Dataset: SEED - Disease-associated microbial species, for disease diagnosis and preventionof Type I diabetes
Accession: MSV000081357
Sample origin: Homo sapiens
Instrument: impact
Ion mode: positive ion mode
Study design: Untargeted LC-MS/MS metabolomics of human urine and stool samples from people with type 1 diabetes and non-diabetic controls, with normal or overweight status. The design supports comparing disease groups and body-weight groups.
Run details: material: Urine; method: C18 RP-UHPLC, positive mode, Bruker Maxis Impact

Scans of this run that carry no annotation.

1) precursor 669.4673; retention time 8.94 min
below 5%: [311.300; 312.302; 325.212; 633.438; 665.975]
5-25%: [666.766; 667.424; 667.478]
above 60% of base peak: [669.467]

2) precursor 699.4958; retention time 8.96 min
below 5%: [115.077; 117.094; 158.970; 175.140; 226.958; 311.307; 313.207; 337.114; 349.191; 447.301; 505.350; 563.393; 621.429; 664.452; 696.476; 697.382; 697.486; 697.972]
above 60% of base peak: [699.496]

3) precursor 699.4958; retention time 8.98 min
below 5%: [117.095; 175.138; 186.130; 226.959; 337.113; 389.258; 447.303; 505.352; 621.435; 664.456; 679.478; 697.485]
above 60% of base peak: [699.496]

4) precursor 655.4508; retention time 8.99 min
below 5%: [311.300; 338.078; 632.448; 632.949; 652.429]
5-25%: [339.122; 653.453]
25-60%: [337.115]
above 60% of base peak: [338.118; 655.451]

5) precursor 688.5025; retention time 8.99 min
below 5%: [226.960; 331.222; 563.397]
5-25%: [117.094; 175.136; 389.255; 447.305; 505.345; 621.440; 655.455; 655.953; 679.483; 685.503]
above 60% of base peak: [686.470; 686.972]

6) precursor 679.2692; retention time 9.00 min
below 5%: [642.440]
5-25%: [338.116; 366.149]
25-60%: [337.115]
above 60% of base peak: [365.147]

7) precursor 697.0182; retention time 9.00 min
25-60%: [157.131; 186.129; 226.962; 311.304; 337.120; 409.282; 507.363; 621.443; 664.452; 664.955; 679.481; 695.466]
above 60% of base peak: [117.094; 175.137; 313.210; 389.262; 447.305; 505.345; 563.396; 693.471; 694.465]

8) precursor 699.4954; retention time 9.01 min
below 5%: [226.959; 313.210; 389.261; 447.305; 505.350; 664.462; 697.473; 697.981]
above 60% of base peak: [699.495]

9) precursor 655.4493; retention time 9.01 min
below 5%: [620.916; 632.953; 652.445; 652.937]
5-25%: [339.118; 620.425; 632.448; 653.453]
25-60%: [338.119]
above 60% of base peak: [337.113; 655.448]

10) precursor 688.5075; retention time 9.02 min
5-25%: [117.095; 175.141; 186.126; 216.931; 226.960; 255.164; 313.206; 365.144; 371.250; 389.258; 390.266; 447.302; 448.303; 487.351; 505.351; 506.350; 563.387; 621.433; 622.445; 655.460; 679.473; 685.462]
25-60%: [686.970]
above 60% of base peak: [686.469]

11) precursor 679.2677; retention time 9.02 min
below 5%: [642.438; 642.946]
5-25%: [338.116; 366.149; 677.469]
25-60%: [337.114]
above 60% of base peak: [365.146]

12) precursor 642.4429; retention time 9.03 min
below 5%: [325.207]
5-25%: [322.876; 337.116; 390.862; 639.383; 639.419]
above 60% of base peak: [642.441]

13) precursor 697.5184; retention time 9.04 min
25-60%: [99.084; 157.108; 218.925; 331.223; 337.117; 389.260; 390.275; 409.286; 448.314; 487.338; 563.389; 621.446; 662.483; 679.482; 680.476; 694.926; 695.457; 695.532]
above 60% of base peak: [117.095; 186.130; 226.956; 447.307; 505.345; 664.463; 694.475]

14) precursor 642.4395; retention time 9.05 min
below 5%: [322.878; 330.890; 340.880; 365.154; 639.390]
5-25%: [337.118; 390.869; 639.436; 640.378; 640.455]
above 60% of base peak: [642.443]

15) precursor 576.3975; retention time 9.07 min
below 5%: [308.911]
5-25%: [261.114; 338.119; 366.146; 537.321; 574.413]
25-60%: [337.116; 365.146]
above 60% of base peak: [576.403]

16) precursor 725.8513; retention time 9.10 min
below 5%: [117.096; 157.111; 157.128; 175.137; 342.228; 380.260; 389.261; 409.279; 409.777; 438.306; 438.803; 447.305; 466.317; 467.319; 496.341; 496.838; 505.347; 525.361; 525.865; 563.388; 621.425; 679.479; 706.513; 723.509]
above 60% of base peak: [725.851]

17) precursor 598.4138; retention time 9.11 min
below 5%: [300.890]
5-25%: [226.960; 365.147; 595.384]
above 60% of base peak: [598.415]

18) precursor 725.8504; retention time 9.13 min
below 5%: [117.094; 157.106; 175.139; 186.132; 244.168; 313.210; 380.256; 409.280; 409.775; 438.301; 438.807; 447.303; 467.327; 467.817; 496.339; 496.848; 505.344; 525.369; 554.383; 563.388; 679.483; 723.399; 723.500]
above 60% of base peak: [725.852]

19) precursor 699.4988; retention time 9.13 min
below 5%: [362.937; 588.799; 662.963]
5-25%: [226.958; 696.473; 697.480; 697.984]
above 60% of base peak: [699.494]

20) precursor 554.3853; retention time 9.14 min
5-25%: [216.928; 240.924; 551.649; 552.358]
above 60% of base peak: [554.387]

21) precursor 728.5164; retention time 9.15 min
5-25%: [726.858]
25-60%: [726.520]
above 60% of base peak: [725.517; 725.851; 726.186; 728.516]

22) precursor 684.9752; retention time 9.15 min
below 5%: [115.083; 365.152; 366.142; 367.158; 661.969; 682.476; 683.451]
5-25%: [661.469; 681.465]
above 60% of base peak: [684.973]

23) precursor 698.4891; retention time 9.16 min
5-25%: [158.967; 696.515]
25-60%: [226.956]
above 60% of base peak: [698.485]

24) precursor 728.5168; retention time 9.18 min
5-25%: [726.520; 726.855]
25-60%: [725.517; 725.852; 726.185]
above 60% of base peak: [728.517]

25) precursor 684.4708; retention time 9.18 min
below 5%: [337.116; 365.146; 366.150; 367.151; 632.456; 661.457; 661.969]
5-25%: [680.955; 681.467]
above 60% of base peak: [684.470]

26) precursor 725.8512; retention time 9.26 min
below 5%: [117.094; 157.108; 175.139; 186.129; 313.203; 338.122; 380.255; 389.261; 409.281; 438.300; 447.301; 467.323; 467.822; 496.341; 505.348; 506.348; 525.365; 554.386; 563.389; 621.434; 679.474; 680.482]
5-25%: [337.112]
above 60% of base peak: [725.851]

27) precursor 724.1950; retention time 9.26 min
5-25%: [226.958; 313.204; 331.221; 338.119; 496.846; 554.888; 563.396; 721.498]
25-60%: [117.095; 157.108; 175.138; 389.260; 438.301; 447.303; 467.326; 496.348; 505.346; 621.429; 679.479]
above 60% of base peak: [337.115]

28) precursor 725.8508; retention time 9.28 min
below 5%: [117.094; 157.126; 175.138; 186.130; 226.957; 313.208; 337.114; 380.257; 389.261; 409.279; 409.780; 438.300; 438.801; 447.304; 467.317; 467.826; 496.342; 496.850; 505.351; 525.371; 563.392; 621.431; 679.472; 680.470; 723.417]
above 60% of base peak: [725.851]

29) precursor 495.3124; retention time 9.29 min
below 5%: [342.845]
5-25%: [90.979; 158.970; 226.957]
above 60% of base peak: [495.314]

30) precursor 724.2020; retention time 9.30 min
25-60%: [233.179; 337.112; 389.259; 438.795; 525.366; 563.391; 621.438; 679.469; 720.964]
above 60% of base peak: [117.093; 226.959; 380.254; 409.282; 438.302; 447.307; 467.320; 496.344; 505.343]
